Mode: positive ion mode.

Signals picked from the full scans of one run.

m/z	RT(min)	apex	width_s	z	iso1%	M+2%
291.857	0.33	5.2e3	1	-	-	-
151.950	0.34	3.0e4	1	-	-	-
203.930	0.34	2.6e4	2	-	-	-
259.987	0.34	2.6e4	1	-	-	-
196.878	0.34	2.2e4	1	-	-	-
200.912	0.34	1.4e4	1	-	-	-
217.937	0.34	1.3e4	2	-	-	-
214.850	0.34	9.2e3	1	-	-	-
156.885	0.34	5.5e3	2	-	-	-
162.955	0.35	3.4e4	2	-	-	-
366.905	0.35	2.6e4	1	-	-	-
250.093	0.35	1.7e4	2	-	-	-
365.909	0.35	6.0e3	1	-	-	-
157.107	0.35	4.3e3	2	-	-	-
369.030	0.35	3.3e4	1	-	-	-
156.076	0.35	3.0e4	2	-	-	-
110.070	0.35	2.4e4	2	-	-	-
511.909	0.35	2.2e4	1	-	-	-
158.092	0.35	2.2e4	1	-	-	-
185.959	0.35	2.0e4	2	-	-	-
332.959	0.35	2.0e4	1	-	-	-
495.935	0.35	1.9e4	1	-	-	-
320.977	0.35	1.9e4	3	-	-	-
137.070	0.35	1.6e4	2	-	-	-
146.982	0.35	1.0e4	1	-	-	-
353.054	0.35	1.0e4	1	-	-	-
374.098	0.35	9.4e3	1	-	-	-
298.097	0.35	8.6e3	2	-	-	-
169.986	0.35	8.6e3	2	-	-	-
189.134	0.35	7.1e3	1	-	-	-
630.951	0.35	6.8e3	1	-	-	-
479.959	0.35	6.7e3	1	-	-	-
401.146	0.35	4.0e3	2	-	-	-
124.999	0.36	3.0e4	1	-	-	-
241.032	0.36	3.0e4	2	1	9	18
336.950	0.36	2.1e4	3	-	-	-
414.003	0.36	1.7e4	2	-	-	-
483.949	0.36	1.4e4	2	-	-	-
445.993	0.36	1.4e4	2	-	-	-
435.992	0.36	1.1e4	1	-	-	-
467.974	0.36	1.0e4	2	-	-	-
473.947	0.36	6.8e3	1	-	-	-
288.986	0.36	6.3e3	2	-	-	-
646.921	0.36	5.6e3	2	-	-	-
592.986	0.36	5.3e3	2	-	-	-
398.033	0.36	5.3e3	2	-	-	-
103.038	0.36	4.8e3	2	-	-	-
608.973	0.36	4.3e3	2	-	-	-
333.181	0.36	4.1e3	2	-	-	-
511.103	0.36	3.8e4	2	1	17	-
126.022	0.36	2.6e4	2	-	-	-
84.044	0.36	2.0e4	2	-	-	-
159.076	0.36	1.3e4	2	-	-	-
313.054	0.36	8.9e3	3	-	-	-
565.028	0.36	8.5e3	2	-	-	-
102.054	0.36	7.9e3	1	-	-	-
499.924	0.36	7.6e3	2	-	-	-
652.082	0.36	4.7e3	1	-	-	-
270.064	0.36	4.5e3	2	-	-	-
261.948	0.36	4.5e3	7	-	-	-
293.020	0.36	4.3e3	2	-	-	-
373.034	0.36	4.1e3	1	-	-	-
424.003	0.36	4.1e3	3	-	-	-
344.086	0.37	1.3e4	2	-	-	-
219.047	0.37	1.1e4	2	-	-	-
284.081	0.37	8.4e3	3	-	-	-
340.022	0.37	7.9e3	2	-	-	-
549.055	0.37	6.7e3	2	-	-	-
160.096	0.37	5.3e3	2	-	-	-
364.047	0.37	3.9e3	1	-	-	-
543.378	0.37	2.9e4	2	-	-	-
129.065	0.37	2.1e4	2	-	-	-
114.065	0.37	1.3e4	2	-	-	-
255.068	0.37	9.0e3	3	-	-	-
652.235	0.37	8.9e3	2	-	-	-
646.201	0.37	6.4e3	2	-	-	-
594.231	0.37	6.0e3	2	-	-	-
679.070	0.37	5.3e3	2	-	-	-
420.060	0.37	4.6e3	2	-	-	-
479.051	0.37	4.1e3	2	-	-	-
264.121	0.38	4.1e4	2	-	-	-
641.107	0.38	1.9e4	2	1	19	-
228.978	0.38	1.2e4	3	-	-	-
332.096	0.38	1.1e4	2	-	-	-
171.149	0.38	9.7e3	2	-	-	-
663.096	0.38	8.6e3	2	-	-	-
527.399	0.38	8.6e3	1	-	-	-
668.145	0.38	7.9e3	2	-	-	-
138.054	0.38	6.4e3	2	-	-	-
825.150	0.38	6.0e3	2	-	-	-
429.108	0.38	5.6e3	2	-	-	-
257.233	0.38	4.7e3	2	-	-	-
620.244	0.38	4.5e3	1	-	-	-
803.161	0.38	1.3e4	2	1	22	-
274.093	0.38	1.3e4	2	-	-	-
272.068	0.38	1.2e4	8	2	23	-
102.090	0.38	1.0e4	1	-	-	-
814.289	0.38	8.4e3	1	-	-	-
369.253	0.38	6.9e3	2	-	-	-
244.082	0.38	6.8e3	2	-	-	-
317.193	0.38	6.0e3	2	-	-	-
473.124	0.38	5.9e3	2	-	-	-
488.263	0.38	5.2e3	3	-	-	-
391.149	0.38	4.8e3	2	-	-	-
830.200	0.38	4.6e3	2	-	-	-
867.245	0.39	2.5e4	2	-	-	-
362.017	0.39	2.2e4	2	-	-	-
517.267	0.39	1.9e4	1	-	-	-
247.044	0.39	1.9e4	3	-	-	-
353.095	0.39	1.8e4	3	2	26	-
324.060	0.39	1.7e4	2	-	-	-
851.275	0.39	1.5e4	2	1	28	-
346.042	0.39	1.1e4	2	-	-	-
360.226	0.39	1.0e4	2	-	-	-
488.258	0.39	5.2e3	3	-	-	-
304.163	0.39	5.0e3	2	-	-	-
329.195	0.39	4.7e3	2	1	36	-
375.223	0.39	4.3e3	2	-	-	-
305.207	0.39	4.2e3	1	-	-	-
363.189	0.39	4.0e3	1	-	-	-
136.062	0.40	3.3e4	2	-	-	-
188.127	0.40	2.7e4	1	1	16	-
327.070	0.40	2.4e4	2	1	11	-
112.050	0.40	2.1e4	2	-	-	-
246.090	0.40	2.0e4	1	-	-	-
364.065	0.40	1.8e4	2	-	-	-
176.038	0.40	1.7e4	2	-	-	-
152.056	0.40	1.2e4	2	-	-	-
371.115	0.40	1.2e4	1	-	-	-
363.002	0.40	1.1e4	2	-	-	-
263.018	0.40	1.1e4	2	-	-	-
238.039	0.40	1.1e4	1	-	-	-
186.112	0.40	9.1e3	2	-	-	-
347.028	0.40	8.6e3	2	-	-	-
330.060	0.40	8.4e3	2	-	-	-
386.027	0.40	8.2e3	2	-	-	-
194.049	0.40	5.5e3	2	-	-	-
434.120	0.40	5.1e3	2	2	33	-
311.969	0.40	4.6e3	2	-	-	-
314.085	0.40	4.3e3	2	-	-	-
187.109	0.40	4.0e3	1	-	-	-
172.132	0.40	1.6e4	2	-	-	-
405.211	0.40	9.9e3	1	1	17	-
192.160	0.40	7.1e3	2	-	-	-
275.936	0.40	6.2e3	3	-	-	-
385.133	0.40	6.0e3	2	-	-	-
515.151	0.40	5.9e3	2	2	44	-
361.183	0.40	5.2e3	2	-	-	-
596.177	0.40	5.0e3	2	2	50	-
234.908	0.40	4.7e3	6	-	-	-
207.986	0.40	4.2e3	10	-	-	-
146.026	0.41	2.1e4	2	-	-	-
204.380	0.41	1.5e4	1	-	-	-
192.032	0.41	1.5e4	2	1	6	-
222.031	0.41	8.6e3	3	-	-	-
396.966	0.41	4.4e3	3	-	-	-
316.996	0.41	5.5e3	8	-	-	-
270.952	0.42	1.1e4	7	-	-	-
193.930	0.42	8.7e3	9	-	-	-
136.931	0.42	2.6e4	9	-	-	-
161.979	0.42	9.4e3	8	-	-	-
204.996	0.43	1.4e4	8	-	-	-
296.066	0.43	5.8e3	5	-	-	-
279.096	0.43	5.9e3	4	-	-	-
176.121	0.43	5.6e3	3	-	-	-
223.965	0.43	4.7e3	5	-	-	-
297.991	0.43	4.4e3	5	-	-	-
112.006	0.44	4.8e3	6	-	-	-
195.968	0.46	1.9e4	9	-	-	-
646.042	0.47	1.0e4	10	-	-	-
223.962	0.47	4.0e3	2	-	-	-
218.983	0.47	1.3e4	7	-	-	-
172.975	0.47	6.9e3	6	-	-	-
306.996	0.47	4.2e3	6	-	-	-
123.040	0.48	4.3e3	6	-	-	-
214.917	0.49	6.2e3	6	-	-	-
142.975	0.49	5.1e3	7	-	-	-
223.005	0.49	3.9e3	8	-	-	-
156.041	0.50	7.4e3	6	2	9	-
347.027	0.50	6.6e3	4	-	-	-
362.995	0.51	7.2e3	3	-	-	-
167.012	0.51	4.0e3	7	-	-	-
128.950	0.51	1.4e4	8	-	-	-
218.151	0.51	4.2e3	7	-	-	-
110.008	0.52	1.8e4	7	-	-	-
146.027	0.52	1.6e4	3	-	-	-
192.032	0.52	1.3e4	3	-	-	-
159.968	0.52	5.4e3	5	-	-	-
154.990	0.52	4.3e3	5	-	-	-
316.054	0.52	3.5e4	1	-	-	-
88.952	0.52	2.4e4	2	-	-	-
141.000	0.52	1.7e4	4	-	-	-
77.038	0.52	1.3e4	1	-	-	-
88.021	0.52	1.1e4	2	-	-	-
280.095	0.52	7.6e3	2	-	-	-
160.134	0.53	2.1e4	2	1	9	-
246.090	0.53	5.8e3	4	-	-	-
188.127	0.53	4.0e3	2	-	-	-
434.119	0.53	8.2e3	3	2	36	-
202.039	0.53	6.3e3	2	-	-	-
